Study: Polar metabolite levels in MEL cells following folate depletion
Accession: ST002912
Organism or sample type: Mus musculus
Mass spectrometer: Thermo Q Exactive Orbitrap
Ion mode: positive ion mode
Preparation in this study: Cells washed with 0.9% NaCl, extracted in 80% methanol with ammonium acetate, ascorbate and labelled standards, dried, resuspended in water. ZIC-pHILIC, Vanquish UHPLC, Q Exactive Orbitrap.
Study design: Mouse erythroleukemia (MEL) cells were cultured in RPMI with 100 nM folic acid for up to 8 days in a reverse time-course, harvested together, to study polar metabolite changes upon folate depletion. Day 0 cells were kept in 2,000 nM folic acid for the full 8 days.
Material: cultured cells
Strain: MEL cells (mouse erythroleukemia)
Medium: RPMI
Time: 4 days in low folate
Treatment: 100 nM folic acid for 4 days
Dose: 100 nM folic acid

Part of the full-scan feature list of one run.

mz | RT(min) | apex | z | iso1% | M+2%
113.107 | 2.35 | 3.3e6 | - | - | -
74.096 | 2.35 | 2.7e6 | - | - | -
212.149 | 2.35 | 1.9e6 | - | - | -
114.091 | 2.44 | 1.8e6 | 1 | 7 | -
332.331 | 2.49 | 3.1e6 | 1 | 24 | 3
226.084 | 2.54 | 1.8e6 | 1 | 8 | -
181.026 | 2.54 | 1.7e6 | 1 | 6 | -
198.052 | 2.54 | 9.0e5 | - | - | -
151.096 | 2.69 | 1.6e7 | 1 | 7 | 1
168.123 | 2.69 | 6.1e6 | 1 | 6 | -
196.154 | 2.69 | 3.3e6 | 1 | 9 | -
298.096 | 2.79 | 3.1e6 | 1 | 10 | 5
130.086 | 2.81 | 2.9e6 | 1 | 6 | -
202.180 | 2.93 | 1.9e6 | 1 | 12 | -
280.175 | 2.93 | 1.4e6 | - | - | -
187.053 | 3.01 | 2.1e6 | - | - | -
123.055 | 3.05 | 3.0e7 | 1 | 6 | -
170.092 | 3.15 | 3.0e6 | 1 | 7 | -
355.063 | 3.25 | 2.5e6 | - | - | -
170.081 | 3.59 | 2.1e7 | - | - | -
124.087 | 3.59 | 1.9e6 | - | - | -
232.154 | 3.59 | 1.2e6 | 1 | 12 | -
137.046 | 3.62 | 8.1e5 | - | - | -
170.081 | 3.69 | 2.5e7 | 1 | 9 | -
152.071 | 3.69 | 1.2e6 | 1 | 10 | -
118.123 | 3.71 | 2.1e6 | 1 | 8 | -
271.074 | 3.74 | 1.1e6 | - | - | -
168.065 | 3.81 | 2.1e6 | 1 | 9 | -
150.112 | 3.84 | 1.1e6 | 1 | 6 | -
338.341 | 4.20 | 1.6e6 | 1 | 22 | -
242.100 | 4.42 | 8.4e5 | 1 | 11 | -
220.118 | 4.47 | 2.2e7 | 1 | 10 | -
134.027 | 4.47 | 1.7e6 | 1 | 5 | 9
136.062 | 4.47 | 8.6e5 | - | - | -
281.099 | 4.62 | 2.2e6 | 1 | 11 | -
245.095 | 4.64 | 2.4e6 | - | - | -
166.072 | 4.64 | 1.0e6 | - | - | -
117.085 | 4.66 | 2.3e7 | - | - | -
233.162 | 4.66 | 1.3e6 | 1 | 9 | -
129.105 | 4.69 | 2.2e6 | - | - | -
111.092 | 4.74 | 9.1e5 | - | - | -
241.154 | 4.76 | 4.2e6 | - | - | -
215.139 | 4.76 | 1.8e6 | - | - | -
229.154 | 4.83 | 8.2e5 | - | - | -
175.110 | 4.86 | 3.4e6 | - | - | -
176.113 | 4.88 | 4.3e7 | - | - | -
166.086 | 4.88 | 2.7e7 | 1 | 10 | -
129.105 | 4.88 | 9.4e6 | - | - | -
120.081 | 4.88 | 8.1e6 | 1 | 8 | -
172.106 | 4.88 | 3.2e6 | - | - | -
139.098 | 5.17 | 7.9e5 | - | - | -
118.086 | 5.20 | 4.0e6 | - | - | -
112.050 | 5.27 | 1.9e6 | - | - | -
142.063 | 5.34 | 1.5e6 | - | - | -
137.046 | 5.34 | 1.3e6 | 1 | 5 | -
228.098 | 5.34 | 8.8e5 | - | - | -
132.102 | 5.37 | 1.2e7 | - | - | -
139.119 | 5.37 | 7.9e6 | - | - | -
86.096 | 5.49 | 5.7e6 | - | - | -
118.086 | 5.49 | 3.9e6 | - | - | -
133.105 | 5.51 | 2.1e6 | - | - | -
111.092 | 5.51 | 1.0e6 | - | - | -
132.102 | 5.56 | 3.2e7 | - | - | -
92.110 | 5.56 | 1.3e6 | - | - | -
138.116 | 5.56 | 8.9e5 | - | - | -
139.119 | 5.58 | 2.1e7 | - | - | -
259.103 | 5.63 | 1.5e6 | - | - | -
127.061 | 5.70 | 1.5e6 | - | - | -
115.123 | 5.70 | 1.4e6 | - | - | -
112.051 | 5.77 | 2.2e6 | - | - | -
162.076 | 5.82 | 4.4e7 | - | - | -
127.061 | 5.82 | 6.2e6 | - | - | -
130.050 | 5.82 | 2.2e6 | - | - | -
182.165 | 5.82 | 9.4e5 | - | - | -
204.123 | 5.85 | 2.0e6 | - | - | -
163.079 | 5.87 | 3.2e6 | - | - | -
130.159 | 5.87 | 2.1e6 | - | - | -
116.071 | 5.87 | 1.4e6 | - | - | -
112.050 | 5.92 | 6.3e6 | 1 | 4 | 1
74.096 | 5.92 | 2.2e6 | - | - | -
223.094 | 5.92 | 1.1e6 | 1 | 8 | -
111.092 | 5.92 | 9.3e5 | - | - | -
162.076 | 5.94 | 5.3e7 | - | - | -
127.061 | 5.94 | 9.4e6 | 1 | 4 | 1
145.050 | 5.94 | 1.5e6 | - | - | -
163.079 | 6.01 | 3.4e6 | - | - | -
116.071 | 6.01 | 1.4e6 | 1 | 8 | -
86.096 | 6.04 | 6.9e6 | 1 | 6 | -
133.105 | 6.04 | 2.0e6 | 1 | 7 | -
92.110 | 6.04 | 1.2e6 | - | - | -
156.072 | 6.13 | 2.4e6 | - | - | -
113.107 | 6.18 | 1.6e6 | - | - | -
138.049 | 6.33 | 2.1e6 | - | - | -
216.134 | 6.35 | 1.3e6 | - | - | -
205.097 | 6.37 | 3.6e6 | 1 | 12 | -
188.071 | 6.37 | 1.9e6 | - | - | -
113.107 | 6.37 | 1.4e6 | - | - | -
150.058 | 6.40 | 1.2e7 | 1 | 5 | 5
156.072 | 6.45 | 1.3e7 | - | - | -
138.049 | 6.45 | 2.6e6 | - | - | -
133.032 | 6.45 | 9.0e5 | - | - | -
282.119 | 6.52 | 1.4e6 | 1 | 12 | -
204.087 | 6.57 | 6.5e6 | 1 | 8 | -
244.079 | 6.57 | 1.8e6 | - | - | -
113.107 | 6.57 | 1.4e6 | - | - | -
267.155 | 6.57 | 6.4e6 | - | - | -
222.097 | 6.59 | 5.0e6 | 1 | 9 | -
186.076 | 6.59 | 1.9e6 | 1 | 8 | -
224.113 | 6.69 | 4.0e6 | - | - | -
152.057 | 6.76 | 2.2e6 | - | - | -
152.057 | 6.88 | 4.0e6 | 1 | 5 | -
74.096 | 6.95 | 2.3e6 | - | - | -
184.181 | 6.98 | 1.7e6 | - | - | -
74.096 | 7.07 | 2.9e6 | - | - | -
115.123 | 7.07 | 1.8e6 | - | - | -
111.092 | 7.07 | 1.1e6 | - | - | -
159.149 | 7.07 | 1.1e6 | 1 | 9 | -
158.165 | 7.07 | 9.2e5 | - | - | -
219.097 | 7.10 | 1.3e6 | 1 | 8 | -
181.028 | 7.10 | 8.1e5 | 1 | 7 | -
124.100 | 7.14 | 1.4e6 | - | - | -
205.118 | 7.22 | 2.8e6 | 1 | 9 | -
189.087 | 7.22 | 2.4e6 | 1 | 6 | -
130.050 | 7.22 | 2.1e6 | - | - | -
205.082 | 7.22 | 2.0e6 | - | - | -
190.107 | 7.22 | 1.7e6 | - | - | -
139.050 | 7.22 | 1.4e6 | - | - | -
374.105 | 7.22 | 8.6e5 | 1 | 14 | -
352.123 | 7.24 | 4.2e6 | 1 | 12 | 2
124.100 | 7.26 | 9.0e6 | - | - | -
187.108 | 7.26 | 3.1e6 | 1 | 7 | -
194.048 | 7.26 | 1.6e6 | - | - | -
72.081 | 7.26 | 1.0e6 | - | - | -
165.066 | 7.26 | 8.5e5 | - | - | -
118.086 | 7.30 | 1.3e7 | 1 | 6 | -
113.107 | 7.30 | 2.4e6 | - | - | -
166.072 | 7.30 | 1.9e6 | - | - | -
77.091 | 7.30 | 1.5e6 | - | - | -
244.094 | 7.30 | 1.4e6 | - | - | -
144.982 | 7.30 | 1.2e6 | - | - | -
139.123 | 7.33 | 2.1e6 | - | - | -
240.109 | 7.33 | 1.5e6 | - | - | -
337.160 | 7.33 | 1.3e6 | - | - | -
111.092 | 7.33 | 1.2e6 | - | - | -
175.071 | 7.33 | 9.3e5 | - | - | -
70.065 | 7.41 | 1.0e7 | 1 | 6 | -
116.066 | 7.41 | 3.4e6 | - | - | -
116.074 | 7.41 | 2.6e6 | - | - | -
231.134 | 7.41 | 1.3e6 | - | - | -
116.071 | 7.45 | 4.6e8 | 1 | 6 | 1
122.084 | 7.45 | 5.9e7 | - | - | -
241.154 | 7.45 | 5.2e6 | 1 | 14 | -
121.081 | 7.45 | 2.2e6 | - | - | -
117.068 | 7.45 | 1.9e6 | - | - | -
75.076 | 7.45 | 1.2e6 | - | - | -
116.075 | 7.49 | 3.0e6 | - | - | -
116.076 | 7.49 | 1.4e6 | - | - | -
786.163 | 7.49 | 9.0e5 | 1 | 30 | -
116.036 | 7.49 | 8.9e5 | - | - | -
217.118 | 7.49 | 8.0e5 | - | - | -
116.104 | 7.52 | 9.3e5 | - | - | -
189.123 | 7.52 | 8.4e5 | 1 | 17 | -
118.086 | 7.60 | 7.1e6 | - | - | -
152.047 | 7.60 | 1.3e6 | - | - | -
171.113 | 7.64 | 2.1e6 | - | - | -
182.081 | 7.68 | 3.2e7 | 1 | 10 | -
192.108 | 7.68 | 1.9e7 | - | - | -
165.055 | 7.68 | 4.8e6 | 1 | 10 | -
136.076 | 7.68 | 2.8e6 | 1 | 9 | -
174.085 | 7.68 | 2.3e6 | - | - | -
145.100 | 7.68 | 1.8e6 | - | - | -
229.154 | 7.68 | 1.4e6 | 1 | 12 | -
188.101 | 7.68 | 1.3e6 | - | - | -
191.105 | 7.68 | 1.2e6 | - | - | -
123.044 | 7.68 | 1.1e6 | 1 | 8 | -
267.155 | 7.68 | 1.1e6 | 1 | 11 | -
206.102 | 7.72 | 5.6e6 | 1 | 8 | -
146.081 | 7.75 | 1.2e6 | - | - | -
162.112 | 7.87 | 9.5e6 | 1 | 8 | -
810.132 | 7.98 | 2.1e6 | 1 | 33 | 10
264.107 | 8.06 | 5.0e6 | 1 | 11 | 1
385.128 | 8.06 | 8.4e5 | 1 | 16 | 3
252.107 | 8.10 | 1.0e6 | 1 | 10 | 4
170.129 | 8.10 | 7.8e5 | - | - | -
173.092 | 8.22 | 4.0e6 | 1 | 8 | -
244.129 | 8.22 | 8.7e5 | 1 | 12 | -
166.053 | 8.25 | 1.7e6 | 1 | 5 | 5
306.129 | 8.33 | 1.7e6 | 1 | 11 | 3
279.118 | 8.35 | 4.9e6 | 1 | 11 | 1
344.091 | 8.37 | 1.9e6 | 1 | 13 | 4
213.016 | 8.41 | 1.3e6 | 1 | 7 | -
269.039 | 8.43 | 1.4e6 | 1 | 7 | -
247.057 | 8.45 | 1.2e7 | 1 | 6 | 2
292.115 | 8.45 | 9.8e5 | 1 | 9 | -
390.114 | 8.49 | 1.6e6 | 1 | 15 | 3
254.069 | 8.50 | 1.0e7 | 1 | 8 | 4
201.016 | 8.52 | 1.6e6 | 1 | 5 | -
237.108 | 8.56 | 7.7e6 | 1 | 9 | -
247.140 | 8.56 | 3.6e6 | 1 | 9 | -
383.399 | 8.56 | 1.3e6 | 1 | 25 | 4
212.095 | 8.60 | 1.9e7 | 1 | 7 | 5
238.092 | 8.60 | 3.1e6 | 1 | 8 | -
253.103 | 8.60 | 1.5e6 | 1 | 12 | -
255.118 | 8.64 | 2.6e6 | 1 | 10 | -
265.103 | 8.64 | 1.8e6 | 1 | 10 | -
192.050 | 8.68 | 9.5e6 | 1 | 6 | 1
209.077 | 8.68 | 1.9e6 | 1 | 6 | -
225.071 | 8.68 | 1.9e6 | 1 | 7 | -
146.045 | 8.68 | 1.5e6 | - | - | -
156.029 | 8.68 | 8.5e5 | - | - | -
174.040 | 8.71 | 1.2e7 | 1 | 8 | 1
274.092 | 8.71 | 3.1e6 | 1 | 12 | -
276.191 | 8.71 | 2.6e6 | 1 | 11 | -
302.070 | 8.71 | 2.2e6 | 1 | 6 | 3
208.045 | 8.71 | 1.2e6 | - | - | -
190.035 | 8.71 | 1.1e6 | - | - | -
228.071 | 8.71 | 9.3e5 | - | - | -
148.060 | 8.71 | 8.7e5 | - | - | -
285.047 | 8.73 | 1.3e6 | - | - | -
210.061 | 8.75 | 1.1e7 | - | - | -
180.086 | 8.75 | 4.3e6 | 1 | 7 | -
709.072 | 8.75 | 4.0e6 | 1 | 8 | -
177.043 | 8.75 | 1.2e6 | - | - | -
179.040 | 8.75 | 1.1e6 | - | - | -
342.044 | 8.75 | 1.0e6 | - | - | -
287.043 | 8.75 | 8.7e5 | - | - | -
198.097 | 8.79 | 1.7e7 | 1 | 7 | 1
713.066 | 8.79 | 8.9e6 | 1 | 9 | 80
711.069 | 8.79 | 7.4e6 | - | - | -
717.060 | 8.79 | 4.1e6 | 1 | 6 | 46
203.052 | 8.79 | 3.5e6 | - | - | -
336.053 | 8.79 | 1.7e6 | - | - | -
130.050 | 8.79 | 1.6e6 | - | - | -
226.128 | 8.79 | 1.4e6 | - | - | -
145.049 | 8.79 | 1.2e6 | - | - | -
707.075 | 8.79 | 1.1e6 | - | - | -
349.117 | 8.79 | 1.0e6 | 1 | 16 | -
380.111 | 8.79 | 8.3e5 | 1 | 18 | -
283.049 | 8.79 | 8.2e5 | - | - | -
338.341 | 8.81 | 2.1e6 | 1 | 27 | -
120.065 | 8.83 | 2.0e7 | 1 | 4 | -
440.060 | 8.83 | 4.5e6 | 1 | 16 | 15
125.076 | 8.83 | 3.6e6 | - | - | -
338.050 | 8.83 | 3.2e6 | - | - | -
74.096 | 8.83 | 2.6e6 | - | - | -
340.047 | 8.83 | 2.6e6 | - | - | -
124.999 | 8.83 | 2.3e6 | - | - | -
446.053 | 8.83 | 1.8e6 | - | - | -
458.122 | 8.83 | 1.5e6 | 1 | 12 | -
102.055 | 8.83 | 1.5e6 | - | - | -
310.112 | 8.83 | 1.3e6 | - | - | -
118.079 | 8.83 | 1.2e6 | - | - | -
444.056 | 8.83 | 1.2e6 | - | - | -
499.056 | 8.83 | 1.2e6 | - | - | -
74.060 | 8.83 | 1.1e6 | - | - | -
439.064 | 8.83 | 1.1e6 | - | - | -
448.049 | 8.83 | 9.4e5 | - | - | -
251.124 | 8.83 | 8.8e5 | - | - | -
156.077 | 8.87 | 2.7e7 | 1 | 6 | -
165.088 | 8.87 | 1.7e7 | - | - | -
441.162 | 8.87 | 1.3e7 | 1 | 21 | -
446.159 | 8.87 | 7.0e6 | 1 | 15 | 5
110.071 | 8.87 | 1.2e6 | - | - | -
98.984 | 8.87 | 1.1e6 | - | - | -
550.133 | 8.87 | 1.1e6 | - | - | -
258.110 | 8.88 | 1.6e9 | 1 | 9 | 1
336.087 | 8.88 | 9.4e6 | 1 | 10 | -
445.162 | 8.88 | 1.9e6 | - | - | -
261.166 | 8.88 | 9.2e5 | - | - | -
259.107 | 8.90 | 5.2e6 | - | - | -
104.107 | 8.90 | 4.9e6 | - | - | -
146.165 | 8.90 | 3.8e6 | - | - | -
523.199 | 8.90 | 2.9e6 | - | - | -
184.073 | 8.90 | 2.3e6 | - | - | -
305.083 | 8.90 | 1.1e6 | - | - | -
86.096 | 8.90 | 9.6e5 | - | - | -
258.124 | 8.92 | 8.9e6 | - | - | -
362.083 | 8.94 | 3.3e7 | 1 | 10 | 2
515.212 | 8.94 | 2.5e7 | 1 | 18 | 4
284.106 | 8.94 | 2.0e7 | 1 | 8 | -
262.102 | 8.94 | 1.7e7 | 2 | 22 | -
280.091 | 8.94 | 1.6e7 | 1 | 10 | -
361.087 | 8.94 | 8.0e6 | - | - | -
283.109 | 8.94 | 4.9e6 | - | - | -
258.091 | 8.94 | 4.7e6 | - | - | -
537.195 | 8.94 | 4.5e6 | 1 | 20 | 4
261.604 | 8.94 | 3.9e6 | - | - | -
666.131 | 8.94 | 2.2e6 | 1 | 22 | -
261.117 | 8.94 | 1.9e6 | - | - | -
258.083 | 8.94 | 1.3e6 | - | - | -
258.250 | 8.94 | 1.3e6 | - | - | -
257.972 | 8.94 | 1.2e6 | - | - | -
627.171 | 8.94 | 8.0e5 | - | - | -
397.153 | 8.98 | 2.5e6 | 1 | 16 | -
132.076 | 8.98 | 2.4e6 | - | - | -
258.223 | 8.98 | 1.8e6 | - | - | -
768.120 | 8.98 | 1.7e6 | - | - | -
132.071 | 8.98 | 1.2e6 | - | - | -
258.140 | 8.98 | 1.1e6 | - | - | -
98.984 | 8.98 | 1.1e6 | - | - | -
132.065 | 9.02 | 1.7e8 | 1 | 5 | 1
90.055 | 9.02 | 5.8e7 | 1 | 4 | -
86.060 | 9.02 | 6.4e6 | 1 | 5 | -
296.065 | 9.02 | 3.3e6 | - | - | -
114.055 | 9.02 | 3.1e6 | - | - | -
386.168 | 9.02 | 1.1e6 | - | - | -
129.066 | 9.09 | 2.0e7 | 1 | 6 | -
94.062 | 9.09 | 1.7e6 | - | - | -
696.142 | 9.09 | 1.2e6 | - | - | -
90.055 | 9.13 | 6.7e7 | - | - | -
217.129 | 9.13 | 3.5e6 | 1 | 10 | -
376.128 | 9.17 | 1.1e6 | 1 | 22 | 7
348.070 | 9.18 | 1.1e7 | 1 | 11 | 2
84.044 | 9.20 | 1.6e6 | - | - | -
237.108 | 9.20 | 9.4e5 | 1 | 10 | -
170.058 | 9.20 | 7.9e5 | - | - | -
664.116 | 9.28 | 6.0e7 | 1 | 24 | 5
332.561 | 9.28 | 8.1e6 | 2 | 23 | -
123.055 | 9.28 | 6.9e6 | 1 | 7 | -
146.092 | 9.28 | 6.7e6 | 1 | 5 | 2
73.790 | 9.28 | 2.2e6 | - | - | -
686.097 | 9.28 | 1.7e6 | 1 | 25 | -
169.058 | 9.32 | 2.2e6 | - | - | -
220.081 | 9.32 | 1.0e6 | - | - | -
104.107 | 9.36 | 1.3e7 | 1 | 6 | -
147.071 | 9.36 | 2.7e6 | - | - | -
101.071 | 9.36 | 2.1e6 | - | - | -
147.069 | 9.36 | 1.6e6 | - | - | -
348.140 | 9.36 | 1.3e6 | 1 | 13 | -
73.789 | 9.36 | 1.2e6 | - | - | -
147.028 | 9.36 | 9.6e5 | - | - | -
147.076 | 9.39 | 4.5e8 | 1 | 6 | 1
130.050 | 9.39 | 1.6e8 | 1 | 5 | -
84.044 | 9.39 | 1.0e7 | 1 | 5 | -
148.073 | 9.39 | 3.3e6 | - | - | -
144.982 | 9.39 | 1.1e6 | - | - | -
116.034 | 9.43 | 3.8e6 | - | - | -
129.018 | 9.43 | 2.8e6 | - | - | -
147.082 | 9.43 | 1.7e6 | - | - | -
130.054 | 9.43 | 1.0e6 | - | - | -
147.084 | 9.43 | 8.2e5 | - | - | -
250.047 | 9.43 | 8.0e5 | 1 | 1 | -
473.119 | 9.45 | 5.2e6 | 1 | 16 | -
368.082 | 9.45 | 8.5e5 | - | - | -
420.107 | 9.47 | 5.3e6 | 1 | 17 | 2
361.057 | 9.47 | 3.6e6 | - | - | -
383.039 | 9.47 | 3.1e6 | 1 | 10 | 4
440.133 | 9.47 | 2.9e6 | 1 | 15 | 4
567.050 | 9.47 | 1.6e6 | - | - | -
377.087 | 9.47 | 9.7e5 | - | - | -
155.043 | 9.51 | 4.4e6 | - | - | -
378.083 | 9.51 | 3.5e6 | 1 | 14 | 3
251.069 | 9.51 | 3.0e6 | - | - | -
493.110 | 9.51 | 2.8e6 | - | - | -
148.060 | 9.51 | 9.3e5 | - | - | -
360.060 | 9.51 | 8.6e5 | - | - | -
133.061 | 9.55 | 1.8e8 | 1 | 4 | 1
177.039 | 9.55 | 6.4e7 | 1 | 7 | 1
141.018 | 9.55 | 1.1e7 | 1 | 8 | 1
194.066 | 9.55 | 9.9e6 | 1 | 6 | -
90.055 | 9.55 | 7.9e6 | 1 | 4 | -
129.018 | 9.55 | 3.3e6 | 1 | 6 | -
95.013 | 9.55 | 1.6e6 | - | - | -
74.024 | 9.55 | 1.4e6 | - | - | -
88.039 | 9.55 | 1.3e6 | - | - | -
134.058 | 9.55 | 1.2e6 | - | - | -
159.029 | 9.55 | 1.1e6 | - | - | -
255.016 | 9.55 | 7.9e5 | - | - | -
199.021 | 9.58 | 2.1e7 | 1 | 8 | 2
87.055 | 9.58 | 1.1e7 | 1 | 3 | -
375.053 | 9.58 | 3.0e6 | 1 | 14 | 4
214.995 | 9.58 | 1.4e6 | - | - | -
372.044 | 9.58 | 1.3e6 | 2 | 31 | -
133.065 | 9.58 | 8.3e5 | - | - | -
284.028 | 9.62 | 9.2e5 | 2 | 21 | -
84.044 | 9.66 | 4.1e6 | - | - | -
104.071 | 9.66 | 1.9e6 | - | - | -
76.022 | 9.66 | 1.8e6 | - | - | -
375.040 | 9.66 | 9.7e5 | - | - | -
308.091 | 9.68 | 6.2e8 | 1 | 11 | 4
311.094 | 9.70 | 1.7e7 | 1 | 8 | 5
179.048 | 9.70 | 3.7e6 | - | - | -
298.096 | 9.70 | 2.7e6 | - | - | -
252.071 | 9.70 | 1.8e6 | - | - | -
233.059 | 9.70 | 1.4e6 | - | - | -
391.018 | 9.70 | 1.4e6 | 1 | 14 | -
162.076 | 9.70 | 1.3e6 | - | - | -
425.044 | 9.71 | 1.1e6 | - | - | -
399.144 | 9.73 | 2.1e7 | 1 | 16 | 4
330.072 | 9.73 | 6.9e6 | 1 | 16 | 5
308.076 | 9.73 | 3.6e6 | - | - | -
615.174 | 9.73 | 3.6e6 | 1 | 21 | -
346.046 | 9.73 | 1.5e6 | 1 | 11 | -
637.156 | 9.73 | 8.7e5 | - | - | -
252.108 | 9.75 | 1.7e6 | - | - | -
106.050 | 9.77 | 1.4e7 | - | - | -
76.039 | 9.77 | 3.3e6 | - | - | -
491.157 | 9.79 | 6.7e6 | 1 | 17 | 4
102.055 | 9.81 | 1.4e7 | - | - | -
216.063 | 9.81 | 1.1e7 | - | - | -
